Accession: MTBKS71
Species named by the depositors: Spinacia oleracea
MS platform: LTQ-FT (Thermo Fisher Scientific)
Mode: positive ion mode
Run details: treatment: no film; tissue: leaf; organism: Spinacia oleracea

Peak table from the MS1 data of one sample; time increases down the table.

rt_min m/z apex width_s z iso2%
28.85 1123.615 9.0e3 9 - -
28.85 963.905 8.2e3 12 - -
28.85 809.397 7.5e3 14 - -
28.88 1204.880 1.2e4 7 - -
28.88 359.739 7.6e3 14 - -
28.91 469.354 1.9e4 21 - -
28.91 1407.610 1.8e4 15 1 -
28.91 1382.031 1.3e4 16 - -
28.91 502.579 1.3e4 21 - -
28.91 425.260 1.1e4 30 - -
28.91 1204.631 9.6e3 11 2 -
28.91 269.801 8.6e3 13 - -
28.91 539.596 7.8e3 25 1 -
28.94 309.998 1.6e4 50 - -
28.94 344.150 1.5e4 9 - -
28.94 808.794 1.1e4 8 - -
28.94 425.268 1.0e4 23 - -
28.94 368.566 8.1e3 34 - -
28.97 502.588 1.4e4 20 - -
28.97 460.707 1.1e4 36 - -
28.97 394.890 1.1e4 25 - -
28.97 808.961 9.8e3 19 - -
29.01 1042.730 2.8e4 10 3 -
29.01 692.680 2.6e4 16 - -
29.01 1277.666 2.2e4 8 3 -
29.01 614.273 2.2e4 20 - -
29.01 692.823 1.8e4 10 - -
29.01 679.370 1.7e4 10 1 -
29.01 692.535 1.6e4 12 - -
29.01 308.001 1.6e4 29 - -
29.01 1344.109 1.4e4 6 - -
29.01 921.395 1.3e4 16 - -
29.01 503.338 1.2e4 8 - -
29.01 425.273 1.2e4 6 - -
29.01 867.439 8.6e3 10 - -
29.01 368.571 7.8e3 20 - -
29.01 1010.151 7.4e3 16 3 -
29.04 1131.527 2.2e4 10 1 -
29.04 999.482 2.1e4 10 1 -
29.04 1042.563 1.7e4 12 3 -
29.04 394.894 1.5e4 18 - -
29.04 1146.546 1.5e4 10 1 -
29.04 1251.076 1.4e4 6 - -
29.04 1251.475 1.2e4 14 - -
29.04 1251.275 9.7e3 8 - -
29.04 249.206 7.5e3 39 - -
29.04 810.625 7.4e3 14 - -
29.08 968.950 2.0e4 20 - -
29.08 610.213 1.3e4 40 1 -
29.08 1079.079 1.2e4 12 - -
29.08 378.030 8.8e3 59 - -
29.11 969.952 2.2e4 14 - -
29.11 808.795 1.6e4 12 - -
29.11 1105.638 1.3e4 30 - -
29.11 1211.436 8.7e3 18 - -
29.14 724.123 1.2e4 10 - -
29.14 502.581 1.1e4 16 - -
29.14 460.701 9.1e3 18 - -
29.14 359.735 8.1e3 36 - -
29.14 692.537 7.7e3 12 - -
29.17 723.695 1.1e4 13 - -
29.17 692.966 1.1e4 18 - -
29.17 269.802 8.3e3 45 - -
29.20 1013.574 2.1e4 15 - -
29.20 1012.771 2.1e4 15 1 -
29.20 381.036 1.2e4 45 - -
29.23 1012.971 2.9e4 17 - -
29.23 1013.372 2.8e4 17 - -
29.23 236.184 2.3e4 11 - -
29.23 691.062 2.1e4 34 - -
29.23 541.282 2.0e4 19 - -
29.23 552.853 1.8e4 36 - -
29.23 723.838 1.7e4 9 - -
29.23 425.274 1.2e4 36 - -
29.23 502.596 1.2e4 34 - -
29.23 921.409 1.2e4 15 - -
29.23 612.210 1.1e4 44 - -
29.23 1012.567 1.0e4 15 - -
29.27 1145.542 2.7e4 10 - -
29.27 1294.610 2.6e4 10 1 -
29.27 723.981 1.0e4 19 - -
29.27 541.615 9.5e3 21 - -
29.27 368.572 8.8e3 36 - -
29.27 539.602 7.6e3 70 1 -
29.33 789.790 1.4e4 19 - -
29.36 614.280 2.0e4 36 - -
29.36 308.001 1.4e4 44 - -
29.36 857.419 7.7e3 8 - -
29.40 691.078 1.7e4 27 - -
29.43 394.897 1.4e4 40 - -
29.43 460.712 1.3e4 34 - -
29.49 874.445 1.1e4 10 - -
29.49 921.393 9.3e3 9 - -
29.52 691.042 1.9e4 6 - -
29.52 614.261 1.8e4 9 - -
29.52 552.837 1.6e4 9 - -
29.52 789.756 1.4e4 13 - -
29.52 394.889 1.1e4 13 - -
29.52 460.697 1.1e4 8 - -
29.52 502.582 1.1e4 17 - -
29.52 425.260 9.8e3 9 - -
29.52 249.206 7.7e3 32 - -
29.62 460.707 1.0e4 17 - -
29.65 541.282 2.3e4 32 - -
29.65 789.780 1.6e4 34 - -
29.65 266.233 8.6e3 9 - -
29.68 502.589 1.0e4 19 - -
29.71 470.358 7.6e3 51 - -
29.74 502.605 1.1e4 42 - -
29.77 614.297 1.7e4 15 - -
29.77 789.806 1.3e4 13 - -
29.77 394.906 1.1e4 24 - -
29.77 1105.706 1.1e4 11 - -
29.77 425.283 1.1e4 17 - -
29.77 460.727 9.3e3 21 - -
29.80 691.073 2.0e4 13 - -
29.80 614.287 1.9e4 9 - -
29.80 552.862 1.6e4 15 - -
29.80 789.791 1.4e4 9 - -
29.80 460.719 1.1e4 9 - -
29.80 563.104 1.0e4 9 - -
29.80 359.740 7.6e3 49 - -
29.84 394.901 1.3e4 9 - -
29.84 425.276 1.0e4 32 - -
29.84 368.577 8.9e3 40 - -
29.87 691.084 1.7e4 13 - -
29.87 552.870 1.4e4 9 - -
29.87 502.614 1.0e4 17 - -
29.87 425.291 9.4e3 9 - -
29.90 308.001 1.1e4 7 - -
29.93 502.586 1.2e4 15 - -
29.93 425.263 9.9e3 22 - -
29.93 677.283 8.4e3 7 - -
29.93 266.233 8.0e3 24 - -
29.93 812.424 7.8e3 15 - -
29.99 614.250 1.4e4 11 - -
29.99 552.827 1.2e4 13 - -
29.99 502.572 9.2e3 9 - -
29.99 394.880 7.4e3 9 - -
30.02 614.267 2.0e4 22 - -
30.02 552.841 1.6e4 17 - -
30.02 789.762 1.4e4 15 - -
30.02 394.890 1.2e4 17 - -
30.02 460.703 1.2e4 17 - -
30.02 425.266 1.1e4 7 - -
30.02 1382.057 1.0e4 13 - -
30.02 470.358 8.0e3 28 - -
30.02 368.564 8.0e3 22 - -
30.05 541.282 2.4e4 24 - -
30.05 691.041 1.8e4 17 - -
30.05 381.036 1.4e4 97 - -
30.05 1045.568 1.2e4 24 - -
30.05 552.834 1.2e4 18 - -
30.08 1045.166 2.6e4 16 - -
30.08 236.184 2.4e4 26 - -
30.08 1044.967 2.4e4 18 1 -
30.08 1044.766 2.0e4 11 1 -
30.08 809.397 1.4e4 22 - -
30.08 1044.565 1.1e4 11 - -
30.08 1105.659 9.9e3 17 - -
30.08 615.405 8.0e3 107 1 -
30.11 1045.368 1.9e4 16 - -
30.11 679.299 1.7e4 9 - -
30.11 663.304 1.6e4 7 - -
30.11 614.276 1.6e4 13 - -
30.11 308.001 1.4e4 22 - -
30.11 921.392 1.1e4 22 - -
30.11 394.898 8.4e3 18 - -
30.11 425.274 8.0e3 13 - -
30.17 552.846 1.5e4 20 - -
30.17 309.998 1.4e4 29 - -
30.17 460.707 1.0e4 11 - -
30.17 425.269 9.2e3 20 - -
30.17 501.146 8.4e3 7 - -
30.20 552.854 1.5e4 26 - -
30.20 1044.768 1.5e4 7 - -
30.20 1397.306 1.5e4 7 1 -
30.20 311.222 1.4e4 9 - -
30.20 869.419 1.2e4 9 1 -
30.20 1105.689 1.1e4 22 - -
30.20 974.532 7.7e3 9 2 -
30.23 691.062 1.8e4 22 - -
30.23 789.784 1.5e4 29 - -
30.23 921.407 9.6e3 13 - -
30.26 1105.704 1.2e4 15 - -
30.29 394.902 1.1e4 26 - -
30.29 378.030 7.7e3 37 - -
30.32 350.117 2.9e4 100 - -
30.32 547.146 1.9e4 8 1 -
30.32 885.449 8.2e3 8 - -
30.36 236.184 2.5e4 26 - -
30.36 1294.610 2.1e4 10 1 -
30.36 691.076 1.9e4 17 - -
30.36 614.293 1.8e4 13 - -
30.36 1145.542 1.6e4 10 - -
30.36 394.906 1.3e4 15 - -
30.36 502.605 1.2e4 20 - -
30.36 425.279 1.1e4 29 - -
30.36 460.722 1.1e4 13 - -
30.36 368.576 9.8e3 13 - -
